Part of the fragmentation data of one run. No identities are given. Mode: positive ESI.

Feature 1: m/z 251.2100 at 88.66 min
124.1311 [18.8%]
134.1624 [3.6%]
139.1722 [14.4%]
140.1871 [3.5%]
152.1383 [3.2%]
154.2034 [100.0%]
168.2164 [2.5%]
178.1833 [3.5%]
179.1920 [26.9%]
180.1522 [7.2%]
181.0509 [2.5%]
191.1818 [16.0%]
194.2186 [33.1%]
208.2579 [4.3%]
209.2016 [7.8%]
215.2681 [3.7%]
233.2490 [38.5%]
234.2416 [23.4%]

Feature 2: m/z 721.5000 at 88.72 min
99.8662 [2.3%]
140.0257 [2.1%]
146.9809 [3.5%]
184.0732 [100.0%]
185.0770 [5.8%]
542.4792 [2.6%]
553.2958 [2.4%]
576.6469 [2.4%]
595.3403 [5.1%]
596.8777 [2.4%]

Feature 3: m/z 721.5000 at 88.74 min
184.1329 [58.9%]
533.7907 [21.2%]
575.6099 [24.0%]
580.6008 [39.0%]
595.6807 [54.7%]
597.8251 [49.3%]
603.2729 [22.8%]
636.5214 [37.7%]
637.1268 [49.8%]
660.9827 [24.2%]
661.7697 [27.7%]
663.7202 [43.4%]
677.3669 [40.7%]
678.6375 [24.1%]
703.0132 [57.4%]
703.9048 [100.0%]
704.9126 [67.5%]
706.0267 [22.3%]

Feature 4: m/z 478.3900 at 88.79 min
102.1278 [3.4%]
167.9930 [2.1%]
263.9030 [2.9%]
304.9043 [14.3%]
322.9146 [29.8%]
360.8385 [28.6%]
418.8563 [6.2%]
419.8529 [100.0%]
437.8602 [4.4%]

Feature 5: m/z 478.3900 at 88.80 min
168.0940 [10.3%]
347.3428 [8.3%]
357.4240 [8.7%]
361.3857 [9.0%]
362.9964 [8.6%]
393.3385 [31.9%]
394.3921 [8.9%]
415.4387 [16.6%]
419.6527 [31.9%]
421.4036 [11.7%]
429.8372 [8.4%]
434.4065 [14.6%]
435.4692 [7.5%]
436.3788 [11.1%]
442.6959 [11.2%]
443.4768 [20.8%]
460.5220 [100.0%]
462.8399 [11.0%]

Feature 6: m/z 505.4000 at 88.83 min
283.2017 [26.0%]
379.4280 [21.5%]
417.4245 [40.9%]
420.0620 [25.4%]
421.1150 [29.1%]
424.0195 [21.2%]
429.4275 [18.8%]
442.1918 [17.6%]
444.7305 [19.9%]
446.5012 [28.6%]
447.4183 [59.3%]
448.4033 [28.6%]
459.6938 [19.0%]
461.6748 [25.0%]
463.3413 [29.9%]
464.6651 [17.3%]
470.4481 [20.6%]
497.0456 [100.0%]

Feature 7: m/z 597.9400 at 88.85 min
430.3698 [16.9%]
455.5519 [25.8%]
464.5209 [15.4%]
513.0099 [98.2%]
513.7317 [31.2%]
524.7501 [14.7%]
537.3307 [46.9%]
538.1783 [79.4%]
539.4913 [39.8%]
540.3945 [21.6%]
554.5511 [25.1%]
555.4886 [20.2%]
562.4810 [32.9%]
568.5056 [19.0%]
579.7111 [89.9%]
580.6518 [100.0%]
581.6174 [99.7%]
582.7985 [18.0%]

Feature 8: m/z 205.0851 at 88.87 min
90.9300 [3.9%]
143.1823 [2.0%]
147.0639 [22.0%]
149.1701 [100.0%]
150.0831 [13.2%]
164.1158 [17.9%]
181.1849 [4.3%]
187.0572 [7.7%]
203.1520 [2.4%]

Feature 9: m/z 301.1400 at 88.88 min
99.1264 [11.1%]
121.9362 [9.9%]
144.1257 [7.5%]
181.1138 [8.8%]
189.1558 [16.9%]
193.2164 [6.4%]
197.1055 [6.9%]
204.8321 [7.2%]
208.8837 [13.2%]
217.1920 [17.0%]
221.9619 [9.4%]
227.1351 [6.2%]
240.2910 [62.1%]
241.2914 [42.2%]
243.2670 [17.5%]
245.2858 [10.0%]
282.3297 [30.7%]
283.2314 [100.0%]

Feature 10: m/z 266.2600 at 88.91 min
113.1061 [7.9%]
152.1761 [19.2%]
153.1779 [5.4%]
166.1929 [57.1%]
170.1979 [2.3%]
180.2235 [100.0%]
181.1906 [8.0%]
183.2141 [3.0%]
194.2242 [60.1%]
206.1648 [8.1%]
207.2403 [6.1%]
208.2442 [9.4%]
209.2063 [75.9%]
209.9716 [7.4%]
221.2614 [2.7%]
224.2726 [3.5%]
248.2747 [21.6%]
249.2329 [11.6%]

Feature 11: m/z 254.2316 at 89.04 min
109.0797 [33.9%]
114.1015 [45.2%]
122.1659 [24.2%]
138.1597 [64.0%]
141.1036 [100.0%]
142.1504 [40.6%]
151.0611 [38.8%]
170.2001 [25.4%]
185.2008 [21.8%]
187.8372 [18.8%]

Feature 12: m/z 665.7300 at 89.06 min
552.6129 [4.9%]
553.5216 [9.8%]
581.4772 [5.6%]
606.7878 [5.3%]
607.7122 [5.9%]
608.5964 [13.4%]
609.5971 [100.0%]
629.8619 [4.2%]
630.8265 [14.8%]
647.0334 [47.3%]
647.9750 [59.0%]
648.9288 [16.9%]

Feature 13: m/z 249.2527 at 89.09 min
132.1572 [100.0%]

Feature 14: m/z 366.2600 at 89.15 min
225.2627 [4.9%]
251.0400 [5.0%]
252.2516 [6.1%]
282.3117 [4.6%]
304.1946 [5.3%]
305.3595 [7.0%]
306.3069 [35.2%]
308.3687 [13.6%]
309.2272 [10.8%]
315.0406 [4.8%]
323.2343 [5.9%]
324.3889 [8.6%]
325.0523 [7.1%]
330.3338 [7.0%]
338.0182 [7.2%]
348.3797 [100.0%]
349.3358 [61.6%]
350.2520 [4.6%]

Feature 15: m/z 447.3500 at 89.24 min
141.1110 [70.1%]
149.1001 [5.5%]
235.2509 [11.5%]
289.1646 [100.0%]
303.2284 [3.0%]
307.2863 [36.6%]
321.3717 [3.0%]
329.2477 [3.2%]
348.3503 [2.0%]
363.1888 [2.3%]
387.3001 [4.2%]
388.2710 [3.7%]
389.3939 [12.2%]
390.4139 [2.4%]
429.4926 [30.7%]
431.0627 [54.3%]
431.9807 [2.5%]

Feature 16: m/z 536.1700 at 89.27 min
149.0450 [54.2%]
167.0555 [18.9%]
221.0845 [10.7%]
223.0635 [10.5%]
281.0513 [51.6%]
299.0620 [100.0%]
302.9091 [7.8%]
320.9197 [15.7%]
322.9146 [7.5%]
341.0180 [6.9%]
344.9765 [28.4%]
358.8444 [14.4%]
359.0289 [14.8%]
415.0369 [30.3%]
417.8575 [52.1%]
451.8622 [7.3%]
476.7588 [6.3%]
476.8704 [28.1%]

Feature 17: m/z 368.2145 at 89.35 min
132.1580 [100.0%]
283.1536 [2.5%]
284.3513 [3.2%]
309.2785 [2.8%]
310.2820 [4.0%]
322.3584 [2.8%]
332.3908 [3.3%]
339.9071 [2.1%]
350.3702 [17.5%]
351.3179 [9.5%]

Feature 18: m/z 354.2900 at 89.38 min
103.1031 [100.0%]
175.1215 [64.8%]
176.0572 [2.6%]
296.3609 [2.1%]
337.3548 [37.5%]

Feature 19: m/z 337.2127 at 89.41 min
123.1470 [6.7%]
177.2028 [4.8%]
179.1949 [13.5%]
182.8377 [3.9%]
193.0832 [4.5%]
195.1996 [4.3%]
197.2120 [4.5%]
207.2537 [3.8%]
219.2554 [4.0%]
235.0651 [8.5%]
253.2272 [8.8%]
265.2944 [4.8%]
277.2641 [18.7%]
278.1629 [4.1%]
279.2966 [15.1%]
295.3158 [13.4%]
319.3699 [100.0%]
320.3462 [15.1%]

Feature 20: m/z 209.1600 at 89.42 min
135.1011 [6.5%]
149.1200 [60.8%]
149.9160 [3.4%]
152.1534 [30.9%]
152.9290 [6.4%]
167.1639 [41.6%]
168.1579 [3.4%]
191.1039 [100.0%]
192.1425 [16.4%]

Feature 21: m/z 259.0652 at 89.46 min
126.1121 [2.5%]
143.8158 [4.3%]
149.1302 [5.8%]
157.0250 [7.9%]
162.2075 [100.0%]
162.9170 [7.5%]
185.1767 [91.7%]
197.1495 [3.1%]
200.1958 [37.6%]
201.2179 [2.2%]
203.2506 [27.4%]
204.0505 [4.6%]
215.2531 [24.0%]
217.2640 [30.2%]
229.2264 [53.7%]
240.3053 [17.6%]

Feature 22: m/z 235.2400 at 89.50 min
115.1227 [4.4%]
132.1409 [44.4%]
136.1772 [15.7%]
138.0641 [100.0%]
138.9597 [4.8%]
153.1806 [34.4%]
154.0807 [7.1%]
174.0836 [17.8%]
175.1447 [44.2%]
176.2275 [9.8%]
179.2105 [16.5%]
191.2054 [2.7%]
193.1243 [68.6%]
205.1262 [3.0%]
207.2429 [2.9%]
217.1731 [37.6%]
218.2409 [17.8%]
221.1166 [2.7%]

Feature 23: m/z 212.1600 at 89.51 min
111.1531 [2.7%]
113.1373 [28.6%]
115.0854 [5.3%]
124.1082 [8.0%]
126.1547 [38.5%]
130.1690 [2.6%]
137.1499 [3.7%]
140.1144 [58.1%]
140.9804 [10.4%]
152.1954 [28.5%]
153.1839 [52.6%]
154.1116 [77.6%]
155.1973 [100.0%]
156.0143 [16.0%]
170.1790 [27.7%]
178.1883 [5.6%]
184.2169 [3.2%]
194.2043 [69.4%]

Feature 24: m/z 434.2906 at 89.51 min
90.9786 [4.9%]
97.1014 [5.5%]
98.9842 [100.0%]
138.9917 [7.9%]
154.8116 [5.8%]
162.0076 [13.4%]
169.8039 [5.6%]
178.0273 [8.9%]
210.9475 [7.7%]
232.0460 [5.1%]
232.0777 [5.1%]
239.0044 [6.1%]
268.8634 [4.6%]
353.0446 [5.1%]
392.8421 [6.2%]
424.7084 [5.1%]

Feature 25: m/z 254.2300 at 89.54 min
138.1054 [30.8%]
139.1763 [21.3%]
152.1328 [14.8%]
153.2020 [6.7%]
154.2009 [15.3%]
155.1923 [6.6%]
180.2306 [7.9%]
181.2345 [25.9%]
210.1699 [3.1%]
212.2712 [12.7%]
236.2849 [100.0%]

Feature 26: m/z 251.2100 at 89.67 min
134.1388 [3.0%]
137.1616 [2.2%]
154.1353 [100.0%]
155.1107 [8.2%]
165.1910 [3.1%]
175.2193 [3.1%]
180.1823 [5.4%]
192.0779 [5.6%]
205.2100 [2.4%]
206.2226 [3.4%]

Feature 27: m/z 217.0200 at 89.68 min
98.9755 [1.0%]
111.0443 [1.3%]
114.0917 [0.9%]
143.0704 [0.7%]
155.0703 [5.6%]
156.1013 [0.9%]
157.0969 [1.0%]
157.9347 [2.5%]
158.0121 [2.0%]
158.9475 [5.3%]
161.0599 [0.9%]
173.0807 [3.3%]
174.9719 [1.1%]
175.9849 [1.2%]
176.0221 [0.8%]
189.0911 [0.7%]
199.0970 [0.8%]
217.0180 [100.0%]

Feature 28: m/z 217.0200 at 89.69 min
113.1379 [5.8%]
115.1563 [26.3%]
128.9746 [7.8%]
130.1314 [15.5%]
143.1087 [7.6%]
144.1505 [5.2%]
144.9391 [7.8%]
156.1914 [23.9%]
158.1130 [83.3%]
173.1631 [78.7%]
174.2132 [4.8%]
175.0924 [36.0%]
176.0676 [60.6%]
180.1104 [12.5%]
189.1656 [7.7%]
199.2320 [100.0%]
200.1031 [39.4%]
204.8345 [6.5%]

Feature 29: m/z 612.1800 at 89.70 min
149.0450 [12.2%]
221.0843 [22.6%]
223.0810 [9.2%]
239.0948 [14.3%]
281.0511 [7.6%]
283.0480 [6.7%]
285.0096 [12.2%]
287.0064 [7.4%]
299.0615 [14.2%]
300.0624 [6.3%]
301.0590 [12.5%]
355.0701 [65.1%]
356.0705 [39.6%]
357.0677 [100.0%]
402.9816 [7.1%]
417.0354 [14.9%]
420.9922 [6.9%]
491.0540 [6.3%]

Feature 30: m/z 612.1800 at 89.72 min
221.2401 [7.9%]
223.1602 [3.2%]
281.1873 [5.4%]
283.2596 [3.5%]
355.2252 [68.3%]
356.2518 [34.2%]
357.2367 [100.0%]
358.3864 [3.5%]
371.2417 [6.6%]
372.3031 [3.3%]
373.3411 [8.6%]
491.3904 [3.1%]
527.3592 [12.4%]
552.5587 [4.1%]
579.3925 [10.6%]
593.8428 [7.8%]
594.6780 [13.2%]
595.5854 [15.4%]

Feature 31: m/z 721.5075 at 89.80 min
184.2259 [31.6%]
561.9491 [11.5%]
580.6940 [17.4%]
595.6159 [49.2%]
597.7838 [22.8%]
609.7502 [11.3%]
636.4825 [20.9%]
637.3712 [12.3%]
661.5961 [38.3%]
662.6112 [10.9%]
663.4818 [15.4%]
676.0745 [12.2%]
679.7926 [13.4%]
685.8486 [29.3%]
702.8074 [44.8%]
703.7756 [100.0%]
704.7828 [49.4%]
705.8036 [11.7%]

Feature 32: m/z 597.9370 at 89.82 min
229.2182 [11.4%]
313.6586 [12.1%]
413.4707 [9.8%]
423.3903 [8.9%]
479.5365 [10.4%]
500.2709 [14.0%]
507.6562 [14.0%]
512.2438 [21.1%]
513.2556 [31.1%]
531.0696 [8.9%]
537.3858 [26.4%]
538.3085 [27.6%]
539.8956 [38.3%]
553.2667 [11.8%]
568.5500 [18.1%]
579.6138 [41.8%]
580.7393 [100.0%]
581.7415 [49.7%]

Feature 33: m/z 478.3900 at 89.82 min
102.1273 [3.1%]
109.1009 [2.2%]
111.8822 [2.1%]
263.9029 [2.4%]
304.9041 [15.0%]
322.9144 [34.1%]
360.8383 [30.2%]
418.8588 [4.0%]
419.8527 [100.0%]
437.8649 [3.2%]
478.3843 [4.9%]

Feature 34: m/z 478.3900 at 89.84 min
357.3600 [11.2%]
362.4249 [9.1%]
376.9319 [8.2%]
393.3640 [33.4%]
394.2541 [17.6%]
415.5033 [8.3%]
419.6683 [14.4%]
420.4796 [20.5%]
421.4431 [24.2%]
435.2389 [8.3%]
436.8313 [8.2%]
442.4548 [17.7%]
443.4279 [7.1%]
449.8231 [10.2%]
459.7910 [35.9%]
460.5299 [100.0%]
461.4683 [94.7%]
462.4098 [8.6%]

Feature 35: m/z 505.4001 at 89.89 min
283.1960 [13.1%]
301.3672 [5.7%]
343.4014 [12.1%]
387.2985 [7.6%]
417.3899 [15.2%]
420.0911 [20.5%]
421.1293 [22.8%]
423.2612 [5.9%]
433.5312 [11.9%]
445.4321 [26.6%]
447.3882 [14.7%]
448.3847 [11.2%]
461.2777 [6.0%]
463.4357 [15.4%]
469.5189 [12.1%]
487.5783 [100.0%]
488.4676 [8.1%]
497.0973 [30.2%]

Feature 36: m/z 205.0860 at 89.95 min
98.1007 [9.2%]
119.1470 [5.0%]
122.0384 [2.2%]
123.1256 [4.2%]
125.1252 [5.3%]
128.0409 [2.1%]
133.0708 [3.6%]
135.1490 [11.6%]
146.1831 [13.8%]
159.0127 [5.3%]
163.1370 [100.0%]
164.0877 [7.9%]
165.8526 [2.2%]
169.1969 [7.6%]
171.8955 [2.4%]
187.0963 [44.0%]
188.0787 [19.5%]
195.1755 [2.6%]

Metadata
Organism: Homo sapiens
MS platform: LTQ Orbitrap Velos
Run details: material: primary human airway epithelial cells; treatment: icMERS-CoV infection; time: 36 h; method: lipidomics LC-MS/MS positive mode, HSS T3 column, LTQ Orbitrap Velos
Title: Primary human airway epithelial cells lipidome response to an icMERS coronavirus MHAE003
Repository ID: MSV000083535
